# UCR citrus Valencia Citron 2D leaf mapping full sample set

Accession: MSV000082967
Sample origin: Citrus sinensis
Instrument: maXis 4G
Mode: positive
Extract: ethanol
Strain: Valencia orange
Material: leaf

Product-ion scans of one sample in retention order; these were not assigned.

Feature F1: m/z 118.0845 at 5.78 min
112.954 11
115.498 15
118.084 100

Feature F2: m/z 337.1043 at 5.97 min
83.004 9
106.035 9
109.096 9
208.993 7
227.879 8
238.901 7
241.275 12
249.145 9
251.907 11
255.083 8
255.127 7
258.844 7
261.097 9
271.063 10
272.024 16
289.018 6
293.160 7
294.998 8
313.988 5
316.721 8
317.025 5
320.899 6
333.115 6
337.106 100

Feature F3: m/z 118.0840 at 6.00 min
98.975 10
105.846 15
118.082 100

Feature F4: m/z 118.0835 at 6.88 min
76.925 11
118.085 100

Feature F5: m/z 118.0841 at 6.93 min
108.010 10
118.083 100

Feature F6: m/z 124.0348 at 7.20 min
108.067 35
124.037 100

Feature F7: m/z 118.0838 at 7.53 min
76.927 10
80.928 10
118.084 100

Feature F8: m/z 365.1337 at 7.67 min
99.993 4
137.059 5
166.977 7
197.012 6
225.936 5
231.016 4
281.021 6
281.915 5
295.084 5
304.782 3
305.144 5
316.889 6
320.908 5
320.980 5
325.840 4
327.867 5
347.234 6
354.094 5
360.383 6
362.889 3
362.925 10
363.175 4
363.253 10
365.134 100

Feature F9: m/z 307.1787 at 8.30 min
81.065 18
116.003 18
147.056 27
148.058 19
161.130 100
162.133 22
272.854 13
285.939 21
305.203 8

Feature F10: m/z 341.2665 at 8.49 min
116.974 4
121.101 8
127.138 4
145.889 7
169.049 7
170.068 8
171.101 6
183.047 8
197.021 8
234.909 7
239.026 7
247.912 5
255.888 9
265.104 7
278.216 8
284.183 9
299.035 5
299.136 5
310.832 7
311.109 14
313.284 4
321.355 7
324.144 4
327.189 6
328.352 10
339.303 6
339.385 8
341.267 100

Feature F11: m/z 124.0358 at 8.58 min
82.927 33
98.009 19
114.929 19
124.034 100

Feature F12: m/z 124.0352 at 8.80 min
123.081 11
123.962 26
124.036 44
124.086 100

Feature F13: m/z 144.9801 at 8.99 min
118.944 8
121.964 100
122.016 11
123.973 6
131.957 23
144.978 20

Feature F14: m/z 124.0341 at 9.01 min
123.964 16
124.008 12
124.039 41
124.085 100

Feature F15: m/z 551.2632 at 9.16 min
132.984 2
221.099 2
229.091 2
234.112 2
276.088 2
292.109 3
300.153 2
378.177 2
386.174 3
390.178 3
391.192 2
393.195 3
397.036 2
419.212 3
421.235 4
425.205 2
431.150 2
433.216 3
435.167 2
442.765 2
445.191 2
449.184 5
450.230 4
462.236 2
463.219 4
480.265 2
493.218 4
507.243 2
522.234 5
523.257 2
526.982 4
533.258 12
534.260 3
536.234 2
549.253 3
551.263 100

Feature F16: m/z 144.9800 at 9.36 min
121.964 100
122.967 8
124.964 6
131.959 19
133.957 6
144.980 35

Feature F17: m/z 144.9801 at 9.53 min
84.957 5
85.036 6
98.057 6
121.964 100
122.970 5
131.959 12
144.980 37

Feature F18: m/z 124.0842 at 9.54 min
98.017 9
104.099 15
105.941 5
122.031 11
124.083 100

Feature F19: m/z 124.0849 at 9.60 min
115.959 8
124.086 100

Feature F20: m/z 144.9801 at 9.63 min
102.968 7
121.964 100
123.963 9
131.957 17
144.978 45

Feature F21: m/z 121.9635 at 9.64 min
82.928 5
96.940 5
113.963 11
121.964 100

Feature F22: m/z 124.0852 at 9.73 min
83.060 16
97.958 5
124.086 100

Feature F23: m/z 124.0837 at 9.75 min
83.052 5
90.020 10
91.003 10
108.054 6
120.974 8
121.964 6
124.084 100

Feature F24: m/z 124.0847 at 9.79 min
82.926 8
107.057 5
124.086 100

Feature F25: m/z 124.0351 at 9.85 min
80.947 23
83.057 47
124.033 100

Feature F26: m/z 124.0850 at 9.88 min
122.951 6
123.962 23
124.034 9
124.084 100

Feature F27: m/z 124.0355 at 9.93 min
123.929 6
123.961 11
124.029 9
124.085 100

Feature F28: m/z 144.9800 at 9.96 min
85.039 15
104.042 6
121.966 100
122.009 6
123.961 10
131.956 38
132.957 4
144.979 34

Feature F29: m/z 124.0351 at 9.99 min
110.933 32
124.036 100

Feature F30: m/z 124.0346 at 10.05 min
115.963 23
118.969 21
124.037 100

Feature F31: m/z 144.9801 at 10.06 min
121.963 100
122.012 4
131.962 20
132.958 6
144.979 25

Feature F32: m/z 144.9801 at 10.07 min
121.964 100
122.843 4
123.962 7
131.959 54
133.015 7
144.978 34

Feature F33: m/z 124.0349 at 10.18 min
107.067 100

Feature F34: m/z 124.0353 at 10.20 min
105.952 34
124.033 100

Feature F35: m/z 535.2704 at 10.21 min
183.086 2
196.101 4
254.078 3
275.946 2
286.132 4
300.132 3
368.952 2
404.188 4
405.196 4
405.259 4
406.210 2
418.169 5
419.224 16
419.302 2
420.230 3
429.771 3
432.216 3
433.212 4
434.244 11
435.251 8
436.264 3
445.192 3
447.210 7
448.219 4
461.229 3
463.312 3
464.256 3
468.823 2
474.800 2
506.237 2
507.276 8
508.233 3
508.277 3
514.143 3
532.225 2
535.267 100

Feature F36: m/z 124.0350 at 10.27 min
110.922 14
111.999 25
124.036 100

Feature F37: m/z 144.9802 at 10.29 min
85.039 8
121.963 100
123.963 18
123.981 8
131.937 5
131.959 37
133.836 6
144.976 54

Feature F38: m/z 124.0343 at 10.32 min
123.960 23
124.049 7
124.085 100

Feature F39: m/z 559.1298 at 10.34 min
175.078 3
208.037 2
225.040 4
225.060 7
226.047 3
229.040 4
239.091 3
252.968 3
261.927 3
266.993 3
299.051 3
300.849 3
351.754 2
355.074 3
371.059 4
372.103 2
373.107 6
375.107 4
420.843 3
433.947 2
444.862 2
452.898 3
462.768 2
498.248 4
499.340 3
535.196 3
547.139 3
557.245 2
557.286 3
559.131 100

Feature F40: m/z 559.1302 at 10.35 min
208.054 2
211.044 3
225.053 2
228.040 2
255.022 2
262.983 2
286.998 1
295.082 2
297.072 2
353.130 2
357.056 4
361.015 3
373.091 5
377.185 2
396.907 2
430.998 2
433.094 3
435.047 1
439.906 2
460.233 2
478.900 2
480.256 2
490.870 2
503.208 3
512.082 2
515.163 2
519.005 1
519.131 2
525.242 2
526.535 4
535.178 2
536.278 4
543.102 2
548.393 2
557.019 2
559.129 100
